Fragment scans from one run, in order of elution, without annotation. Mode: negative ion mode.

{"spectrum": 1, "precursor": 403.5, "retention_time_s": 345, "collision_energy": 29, "peakList": [[148.8,113],[313.3,753],[314.3,181],[331.3,152],[332.4,38],[387.3,1000],[388.3,262]]}

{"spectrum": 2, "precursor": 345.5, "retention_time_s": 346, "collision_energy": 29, "peakList": [[313.3,1000],[314.3,223],[331.3,274],[332.4,79]]}

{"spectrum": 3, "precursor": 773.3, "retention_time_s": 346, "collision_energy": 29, "peakList": [[277.2,1000],[513.2,95]]}

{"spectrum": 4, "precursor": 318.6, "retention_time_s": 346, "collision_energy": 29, "peakList": [[297.8,209],[298.5,660],[299.4,134],[318.5,1000]]}

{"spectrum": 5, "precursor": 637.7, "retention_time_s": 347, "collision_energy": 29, "peakList": [[317.7,130],[318.4,1000],[319.5,49],[505.5,73]]}

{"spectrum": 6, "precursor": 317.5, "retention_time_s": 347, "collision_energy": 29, "peakList": [[136.6,41],[297.5,249],[298.5,1000],[317.6,129]]}

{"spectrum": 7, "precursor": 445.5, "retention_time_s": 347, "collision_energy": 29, "peakList": [[191.1,118],[295.3,47],[313.3,1000],[314.3,200],[331.3,188],[332.4,40],[415.4,353],[416.4,124],[427.4,143],[428.5,45]]}

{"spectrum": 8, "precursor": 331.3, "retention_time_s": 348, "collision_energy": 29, "peakList": [[313.4,1000],[314.3,206],[331.3,247]]}

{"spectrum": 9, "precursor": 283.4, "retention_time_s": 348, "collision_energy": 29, "peakList": [[238.8,76],[265.2,1000],[266.4,39],[283.2,892]]}

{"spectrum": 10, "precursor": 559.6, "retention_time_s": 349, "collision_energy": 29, "peakList": [[427.4,1000],[428.4,310]]}

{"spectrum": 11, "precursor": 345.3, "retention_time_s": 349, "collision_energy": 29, "peakList": [[313.2,1000],[314.2,219],[331.2,289],[332.3,71]]}

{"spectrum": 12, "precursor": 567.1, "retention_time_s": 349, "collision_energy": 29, "peakList": [[283.3,1000],[477.5,64],[549.5,82]]}

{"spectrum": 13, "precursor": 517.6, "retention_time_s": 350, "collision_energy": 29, "peakList": [[385.3,618],[386.4,190],[427.4,1000],[428.4,314],[487.4,56],[517.4,53]]}

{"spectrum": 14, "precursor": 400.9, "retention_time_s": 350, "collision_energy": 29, "peakList": [[150.9,188],[194.9,169],[227.2,236],[255.3,500],[280.3,337],[283.4,417],[309.1,442],[311.2,990],[314.2,170],[354.1,195],[356.4,240],[357.4,380],[367.5,312],[368.9,434],[370.3,209],[373.0,471],[381.5,186],[382.4,199],[383.4,1000],[384.3,392],[385.1,406],[400.6,294]]}

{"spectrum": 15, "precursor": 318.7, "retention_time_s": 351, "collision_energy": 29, "peakList": [[150.9,21],[285.2,108],[286.3,21],[297.3,139],[298.4,674],[299.4,141],[303.2,40],[318.6,1000]]}

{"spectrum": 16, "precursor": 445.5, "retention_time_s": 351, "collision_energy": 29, "peakList": [[190.9,116],[295.2,51],[313.3,1000],[314.3,210],[331.4,197],[332.3,41],[415.5,380],[416.5,134],[427.4,141],[428.4,49]]}

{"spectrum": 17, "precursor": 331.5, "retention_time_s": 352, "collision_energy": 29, "peakList": [[313.3,1000],[314.2,236],[331.3,255]]}

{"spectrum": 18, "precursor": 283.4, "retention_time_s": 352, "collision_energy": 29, "peakList": [[239.2,20],[265.1,582],[266.3,102],[267.0,27],[283.3,1000]]}

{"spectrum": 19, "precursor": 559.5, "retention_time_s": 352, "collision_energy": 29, "peakList": [[427.4,1000],[428.4,349]]}

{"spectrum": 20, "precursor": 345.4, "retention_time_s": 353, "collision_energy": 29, "peakList": [[313.3,1000],[314.3,215],[331.3,270],[332.4,69]]}

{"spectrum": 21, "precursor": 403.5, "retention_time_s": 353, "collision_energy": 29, "peakList": [[148.9,97],[313.3,816],[314.3,169],[331.2,161],[332.3,37],[387.3,1000],[388.3,315]]}

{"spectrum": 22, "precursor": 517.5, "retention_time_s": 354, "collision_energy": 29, "peakList": [[341.4,38],[384.8,70],[385.5,659],[386.5,194],[427.5,1000],[428.5,319],[487.5,40],[517.5,52]]}

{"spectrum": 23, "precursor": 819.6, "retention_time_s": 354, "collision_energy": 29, "peakList": [[537.3,1000],[538.4,216],[563.3,736],[564.4,186]]}

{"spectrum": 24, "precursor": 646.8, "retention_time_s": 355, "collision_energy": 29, "peakList": [[237.2,77],[263.2,215],[347.3,131],[363.7,57],[364.5,378],[365.5,635],[366.4,156],[389.5,69],[390.5,1000],[391.4,335],[392.5,80],[406.4,184],[407.4,66],[598.7,131],[599.8,64],[614.6,395],[615.6,278],[616.7,922],[617.7,404],[627.7,783],[628.7,461],[629.7,144]]}

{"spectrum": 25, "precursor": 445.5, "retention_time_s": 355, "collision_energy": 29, "peakList": [[190.9,121],[295.2,60],[313.2,1000],[314.3,217],[331.3,175],[332.2,47],[415.4,389],[416.3,124],[427.5,145],[428.5,52]]}

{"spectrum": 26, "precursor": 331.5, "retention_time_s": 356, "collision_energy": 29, "peakList": [[313.3,1000],[314.3,217],[331.3,244]]}

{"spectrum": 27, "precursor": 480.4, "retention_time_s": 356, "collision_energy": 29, "peakList": [[408.6,131],[409.4,1000],[410.4,134],[423.3,76],[424.3,718],[425.3,192],[437.4,41]]}

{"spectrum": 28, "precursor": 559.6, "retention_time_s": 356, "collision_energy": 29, "peakList": [[427.5,1000],[428.5,298]]}

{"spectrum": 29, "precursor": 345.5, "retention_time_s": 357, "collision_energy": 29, "peakList": [[313.2,1000],[314.2,213],[331.2,265],[332.2,66]]}

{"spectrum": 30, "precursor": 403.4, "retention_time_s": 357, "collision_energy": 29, "peakList": [[149.0,114],[313.3,798],[314.3,169],[331.4,174],[332.4,41],[387.4,1000],[388.4,306]]}

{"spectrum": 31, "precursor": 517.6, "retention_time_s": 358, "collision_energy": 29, "peakList": [[281.3,65],[341.4,46],[384.7,31],[385.3,672],[386.4,207],[427.3,1000],[428.4,350],[487.3,51],[517.5,84]]}

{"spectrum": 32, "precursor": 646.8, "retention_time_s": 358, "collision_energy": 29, "peakList": [[237.2,74],[263.2,248],[347.5,134],[364.4,379],[365.3,595],[366.4,146],[367.4,51],[389.6,65],[390.5,1000],[391.5,295],[392.5,77],[406.4,196],[407.5,57],[598.8,123],[599.9,62],[614.7,363],[615.7,218],[616.8,838],[617.8,364],[627.6,751],[628.6,470],[629.7,175]]}

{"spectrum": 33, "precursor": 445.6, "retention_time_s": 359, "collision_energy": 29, "peakList": [[191.0,118],[295.3,48],[313.3,1000],[314.4,227],[331.3,175],[332.4,48],[415.5,373],[416.4,133],[427.4,128],[428.4,47]]}

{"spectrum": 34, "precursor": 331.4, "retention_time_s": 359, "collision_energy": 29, "peakList": [[313.3,1000],[314.3,235],[331.3,254]]}

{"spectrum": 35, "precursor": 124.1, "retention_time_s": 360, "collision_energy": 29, "peakList": [[60.0,18],[61.7,347],[79.2,94],[79.9,156],[80.9,67],[90.7,305],[96.8,68],[103.9,14],[104.8,28],[108.7,55],[123.8,1000]]}

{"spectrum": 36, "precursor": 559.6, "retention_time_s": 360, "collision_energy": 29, "peakList": [[427.4,1000],[428.4,313]]}

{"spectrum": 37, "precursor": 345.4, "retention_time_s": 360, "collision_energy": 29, "peakList": [[313.3,1000],[314.2,230],[331.3,278],[332.3,77]]}

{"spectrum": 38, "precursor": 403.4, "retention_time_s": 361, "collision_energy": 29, "peakList": [[148.8,113],[313.3,761],[314.2,160],[331.3,164],[332.3,35],[387.4,1000],[388.4,316]]}

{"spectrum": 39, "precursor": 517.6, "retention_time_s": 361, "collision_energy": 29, "peakList": [[281.4,45],[341.5,32],[384.8,54],[385.5,694],[386.4,180],[427.5,1000],[428.5,353],[487.4,46],[517.5,99]]}

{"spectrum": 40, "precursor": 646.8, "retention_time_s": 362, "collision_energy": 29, "peakList": [[237.1,72],[263.4,257],[347.4,112],[364.4,379],[365.4,622],[366.5,178],[367.5,40],[390.5,1000],[391.6,295],[392.5,90],[406.5,199],[407.6,67],[598.7,149],[599.8,70],[613.7,42],[614.8,323],[615.8,266],[616.8,842],[617.8,331],[627.6,746],[628.7,399],[629.7,166]]}

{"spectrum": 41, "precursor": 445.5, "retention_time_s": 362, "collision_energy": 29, "peakList": [[190.9,121],[295.2,45],[313.3,1000],[314.3,216],[331.4,176],[332.3,47],[415.5,399],[416.4,123],[427.4,145],[428.4,47]]}

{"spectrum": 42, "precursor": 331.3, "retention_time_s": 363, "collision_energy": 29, "peakList": [[313.4,1000],[314.3,204],[331.4,252]]}

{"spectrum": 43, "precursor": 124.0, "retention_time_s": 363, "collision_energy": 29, "peakList": [[59.7,67],[61.7,366],[79.6,366],[81.0,28],[90.7,366],[104.0,27],[105.0,43],[109.0,46],[123.8,1000]]}

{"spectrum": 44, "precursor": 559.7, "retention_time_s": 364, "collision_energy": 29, "peakList": [[427.4,1000],[428.5,331]]}

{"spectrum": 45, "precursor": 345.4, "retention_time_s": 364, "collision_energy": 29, "peakList": [[313.3,1000],[314.2,223],[331.3,279],[332.3,81]]}

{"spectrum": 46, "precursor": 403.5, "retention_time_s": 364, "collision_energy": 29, "peakList": [[148.8,112],[313.4,795],[314.3,163],[331.3,145],[332.4,40],[387.3,1000],[388.4,305]]}

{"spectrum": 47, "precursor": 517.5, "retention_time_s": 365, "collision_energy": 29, "peakList": [[385.3,720],[386.4,177],[427.5,1000],[428.6,391],[488.4,32],[517.5,87]]}

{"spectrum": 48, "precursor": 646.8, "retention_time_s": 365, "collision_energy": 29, "peakList": [[237.1,73],[263.2,220],[347.4,131],[364.4,344],[365.4,639],[366.4,182],[367.4,60],[389.6,54],[390.5,1000],[391.5,318],[392.5,105],[406.4,216],[407.5,63],[598.7,146],[599.8,61],[614.7,338],[615.7,265],[616.7,870],[617.7,314],[627.7,701],[628.7,377],[629.8,155]]}

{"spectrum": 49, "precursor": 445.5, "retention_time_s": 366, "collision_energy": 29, "peakList": [[191.1,113],[295.3,51],[313.3,1000],[314.3,206],[331.3,184],[332.2,34],[415.5,385],[416.5,126],[427.3,131],[428.4,48]]}

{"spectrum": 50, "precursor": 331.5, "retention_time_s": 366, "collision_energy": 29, "peakList": [[313.4,1000],[314.4,214],[331.4,243]]}

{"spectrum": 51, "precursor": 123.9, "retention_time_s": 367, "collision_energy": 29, "peakList": [[59.9,53],[61.7,263],[79.2,89],[79.9,91],[90.7,343],[105.1,60],[108.8,70],[123.9,1000]]}

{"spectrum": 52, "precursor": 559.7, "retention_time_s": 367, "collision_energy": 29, "peakList": [[427.4,1000],[428.4,323]]}

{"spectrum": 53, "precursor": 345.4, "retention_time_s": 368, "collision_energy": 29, "peakList": [[313.4,1000],[314.4,213],[331.3,270],[332.4,69]]}

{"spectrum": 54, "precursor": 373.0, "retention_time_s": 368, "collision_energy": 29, "peakList": [[331.2,53],[340.7,39],[341.4,1000],[342.2,93],[354.4,55],[355.4,109],[356.3,45],[359.3,355],[360.4,59],[373.3,69]]}

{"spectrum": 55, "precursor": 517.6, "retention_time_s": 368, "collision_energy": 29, "peakList": [[341.4,40],[385.3,754],[386.4,191],[427.4,1000],[428.5,363],[487.5,47],[517.4,113]]}

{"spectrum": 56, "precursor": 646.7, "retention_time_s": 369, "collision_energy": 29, "peakList": [[237.2,73],[263.3,215],[347.4,125],[363.6,62],[364.5,320],[365.5,562],[366.5,158],[367.5,55],[390.3,1000],[391.4,285],[392.4,84],[406.4,195],[598.8,125],[599.8,61],[614.2,132],[614.9,323],[615.8,262],[616.7,789],[617.7,305],[627.7,686],[628.7,385],[629.7,122]]}

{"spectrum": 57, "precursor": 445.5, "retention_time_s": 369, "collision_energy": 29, "peakList": [[191.0,110],[295.2,48],[313.2,1000],[314.2,207],[331.3,181],[332.2,43],[415.4,396],[416.4,123],[427.4,138],[428.5,51]]}

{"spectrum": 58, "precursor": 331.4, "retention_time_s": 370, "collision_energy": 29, "peakList": [[313.3,1000],[314.3,231],[331.3,251]]}

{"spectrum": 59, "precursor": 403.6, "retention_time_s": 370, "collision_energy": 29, "peakList": [[148.9,112],[313.3,794],[314.4,154],[331.2,168],[332.4,31],[385.4,31],[387.3,1000],[388.4,314]]}

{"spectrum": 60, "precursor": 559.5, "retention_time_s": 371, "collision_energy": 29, "peakList": [[427.4,1000],[428.4,338]]}

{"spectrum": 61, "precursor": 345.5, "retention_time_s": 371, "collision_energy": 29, "peakList": [[313.3,1000],[314.3,228],[331.3,282],[332.3,68]]}

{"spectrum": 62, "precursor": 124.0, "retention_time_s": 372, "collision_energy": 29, "peakList": [[61.7,428],[79.2,78],[79.9,154],[81.1,17],[90.9,326],[91.9,32],[96.8,147],[99.1,21],[104.9,31],[123.8,1000]]}

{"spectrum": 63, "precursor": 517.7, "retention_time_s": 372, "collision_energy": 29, "peakList": [[341.4,44],[385.3,750],[386.2,239],[427.4,1000],[428.4,359],[487.5,50],[517.4,146]]}

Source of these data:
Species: Nicotiana tabacum
Material: leaf
Strain: White Burley
Method: LC-MS negative ion mode, Thermo LTQ
Data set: M-CMV infected Nicotiana tabacum
